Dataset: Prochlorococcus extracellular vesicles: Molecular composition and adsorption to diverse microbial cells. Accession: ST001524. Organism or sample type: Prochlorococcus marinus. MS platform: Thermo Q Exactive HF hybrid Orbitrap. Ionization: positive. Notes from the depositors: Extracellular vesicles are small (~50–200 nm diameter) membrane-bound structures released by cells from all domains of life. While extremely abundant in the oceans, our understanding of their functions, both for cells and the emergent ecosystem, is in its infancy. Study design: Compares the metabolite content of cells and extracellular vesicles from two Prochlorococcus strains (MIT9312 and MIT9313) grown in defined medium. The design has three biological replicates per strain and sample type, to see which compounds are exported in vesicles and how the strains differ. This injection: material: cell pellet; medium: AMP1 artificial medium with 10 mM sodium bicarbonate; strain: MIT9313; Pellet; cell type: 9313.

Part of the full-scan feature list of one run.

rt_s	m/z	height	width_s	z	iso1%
1368	802.781	1.1e6	29	-	-
1369	105.043	1.2e7	31	1	5
1369	297.921	1.3e6	40	-	-
1370	358.892	7.3e6	38	-	-
1370	236.933	2.3e6	39	-	-
1371	446.846	3.0e7	35	-	-
1371	486.839	2.5e7	34	-	-
1371	716.830	1.5e7	34	-	-
1371	570.847	1.4e7	36	1	8
1371	508.847	1.0e7	34	1	8
1371	592.829	8.9e6	34	-	-
1371	804.759	5.2e6	30	-	-
1371	782.775	4.7e6	32	-	-
1371	526.833	3.2e6	33	-	-
1371	83.061	2.3e6	6	-	-
1371	106.972	2.1e6	14	-	-
1371	711.757	2.0e6	28	1	18
1371	319.903	1.6e6	40	-	-
1371	620.798	9.9e5	33	-	-
1371	845.757	9.5e5	32	-	-
1372	340.882	5.3e7	38	-	-
1372	778.830	8.0e6	36	-	-
1372	764.739	7.0e6	31	-	-
1373	296.918	3.2e7	40	-	-
1373	442.901	8.0e6	39	-	-
1374	85.077	1.7e6	4	-	-
1377	608.777	2.8e6	8	-	-
1377	850.791	1.1e6	5	-	-
1378	780.713	1.5e6	8	-	-
1378	838.767	1.1e6	8	-	-
1378	714.739	1.0e6	9	-	-
1379	502.813	5.3e6	9	1	4
1379	568.785	4.9e6	8	1	6
1379	648.822	4.3e6	9	1	11
1379	732.804	3.4e6	9	1	10
1379	710.822	3.1e6	9	1	9
1379	586.821	3.1e6	8	1	7
1379	670.804	3.1e6	8	1	9
1379	674.749	2.6e6	9	1	9
1379	816.786	2.5e6	8	1	19
1379	608.803	2.2e6	9	-	-
1379	546.804	1.9e6	9	-	-
1379	630.786	1.8e6	8	-	-
1379	692.785	1.8e6	8	-	-
1379	652.768	1.6e6	9	-	-
1379	794.805	1.5e6	9	1	15
1379	736.750	1.1e6	9	-	-
1379	758.732	9.6e5	8	-	-
1379	820.734	9.5e5	8	-	-
1380	356.856	1.3e7	10	1	4
1380	396.849	1.1e7	10	1	4
1380	542.857	8.1e6	10	1	8
1380	462.820	6.6e6	8	1	6
1380	564.839	5.3e6	9	1	7
1380	418.856	4.6e6	11	1	6
1380	480.857	4.3e6	10	1	8
1380	502.839	4.0e6	9	1	7
1380	440.839	3.8e6	9	-	-
1380	626.840	3.5e6	10	1	10
1380	436.841	3.2e6	9	-	-
1380	524.821	2.6e6	8	-	-
1380	103.087	2.4e6	5	-	-
1380	119.082	2.3e6	5	-	-
1380	292.882	1.7e6	12	-	-
1380	85.077	1.7e6	4	-	-
1380	754.786	1.6e6	8	-	-
1380	714.769	1.4e6	8	-	-
1381	290.884	2.7e7	11	-	-
1381	334.874	1.1e7	11	1	3
1381	396.874	6.2e6	11	1	5
1381	330.877	4.0e6	11	-	-
1381	584.759	2.5e6	7	-	-
1381	458.875	2.3e6	11	-	-
1381	374.892	2.3e6	14	-	-
1381	726.796	1.5e6	10	-	-
1381	832.760	1.4e6	7	1	14
1381	690.723	1.3e6	8	-	-
1381	624.751	1.2e6	8	-	-
1381	668.741	1.2e6	8	-	-
1381	624.777	1.1e6	9	-	-
1381	562.777	1.1e6	7	-	-
1381	770.759	1.1e6	9	-	-
1382	250.892	2.9e7	13	1	3
1382	312.892	7.8e6	13	1	4
1382	224.912	6.9e6	12	-	-
1382	268.902	6.1e6	12	1	3
1382	478.794	3.6e6	10	1	4
1382	228.910	3.2e6	15	-	-
1382	518.787	2.6e6	9	-	-
1382	748.778	1.9e6	9	1	14
1382	686.778	1.6e6	9	-	-
1382	602.795	1.4e6	10	-	-
1382	540.795	1.3e6	9	-	-
1382	452.816	1.2e6	9	-	-
1382	646.760	1.1e6	8	-	-
1382	708.759	9.2e5	8	-	-
1382	810.779	9.0e5	9	-	-
1383	664.796	2.1e6	10	1	10
1384	144.927	1.1e8	15	-	-
1384	184.920	2.3e7	15	-	-
1384	372.830	7.0e6	11	1	4
1384	412.823	5.3e6	11	1	4
1384	580.813	2.9e6	10	1	9
1384	496.831	2.3e6	12	-	-
1384	642.814	2.2e6	10	1	11
1384	456.813	1.7e6	11	-	-
1384	186.918	1.6e6	13	-	-
1384	414.846	1.0e6	14	-	-
1384	185.954	9.3e5	13	-	-
1385	306.858	1.2e7	12	1	3
1385	146.926	7.8e6	15	-	-
1385	350.848	5.3e6	12	1	4
1385	558.831	4.9e6	11	1	8
1385	412.848	3.6e6	11	-	-
1385	290.910	2.5e6	14	-	-
1385	518.813	2.1e6	10	-	-
1385	434.831	2.0e6	11	-	-
1385	494.768	2.0e6	11	-	-
1385	284.876	1.9e6	12	-	-
1385	474.849	1.8e6	11	-	-
1385	346.851	1.6e6	11	-	-
1385	680.770	1.4e6	10	-	-
1385	534.761	1.3e6	10	-	-
1385	600.733	1.2e6	10	-	-
1385	764.752	1.0e6	8	-	-
1385	618.769	9.7e5	10	-	-
1385	742.770	9.3e5	8	-	-
1385	472.788	8.7e5	10	-	-
1385	328.866	4.3e6	13	1	5
1385	388.804	3.3e6	10	-	-
1385	428.796	2.7e6	10	-	-
1385	240.886	2.0e6	13	-	-
1385	596.787	1.9e6	10	1	9
1385	308.882	1.5e6	17	1	17
1385	390.866	1.3e6	12	-	-
1385	658.788	1.2e6	9	-	-
1385	534.787	9.9e5	10	-	-
1385	702.752	9.7e5	10	-	-
1386	266.866	1.7e7	13	1	3
1386	200.894	1.1e7	14	-	-
1386	574.805	3.1e6	11	1	6
1386	428.822	1.8e6	10	-	-
1386	512.805	1.3e6	11	-	-
1386	145.931	1.3e6	16	-	-
1386	306.884	1.3e6	12	-	-
1386	450.804	1.0e6	10	-	-
1387	80.954	9.2e5	16	-	-
1388	160.901	4.7e7	14	1	1
1388	282.840	7.5e6	11	1	3
1388	322.832	5.4e6	11	-	-
1388	366.822	2.3e6	11	-	-
1388	344.840	1.6e6	11	-	-
1388	202.892	1.5e6	13	-	-
1388	338.806	1.3e6	10	-	-
1388	590.779	1.2e6	10	-	-
1388	404.778	1.2e6	9	-	-
1388	510.742	1.1e6	10	-	-
1388	324.830	1.1e6	10	-	-
1388	444.770	1.1e6	10	-	-
1388	490.823	9.6e5	11	-	-
1389	176.875	7.8e6	11	-	-
1389	216.868	2.3e6	12	-	-
1389	244.884	1.5e6	13	-	-
1389	298.813	1.4e6	10	-	-
1389	242.910	1.4e6	19	-	-
1389	324.856	1.3e6	14	-	-
1390	94.930	5.6e6	15	-	-
1390	178.873	1.6e6	12	-	-
1390	96.928	9.2e5	16	-	-
1392	202.918	2.0e6	19	1	14
1392	218.891	9.6e5	14	1	15
1392	258.884	9.3e5	15	1	14
1396	119.082	1.3e6	12	-	-
1396	120.972	9.6e5	73	-	-
1397	83.061	3.5e6	127	-	-
1397	97.077	3.2e6	10	1	5
1397	110.072	3.2e6	30	1	5
1397	132.102	1.3e6	124	1	7
1397	90.092	1.3e6	10	-	-
1397	125.071	1.1e6	48	1	6
1397	125.082	9.7e5	25	-	-
1398	141.113	1.2e7	121	1	6
1398	122.072	2.5e6	54	1	7
1398	136.087	9.7e5	23	1	8
1400	222.112	2.1e6	120	-	-
1400	163.033	1.0e6	112	-	-
1400	122.007	9.8e5	110	-	-
1401	85.077	1.3e6	83	-	-
1461	151.035	1.6e6	101	-	-
1488	139.018	4.4e6	99	1	5
1488	125.038	1.2e6	99	-	-
1489	141.051	1.9e6	98	1	12
1490	180.044	2.8e6	96	-	-
1490	181.031	1.2e6	72	-	-
1491	123.041	8.7e6	100	1	12
1494	164.067	2.5e7	100	1	10
1494	197.008	1.0e6	70	1	12
1494	182.078	8.7e5	98	1	13
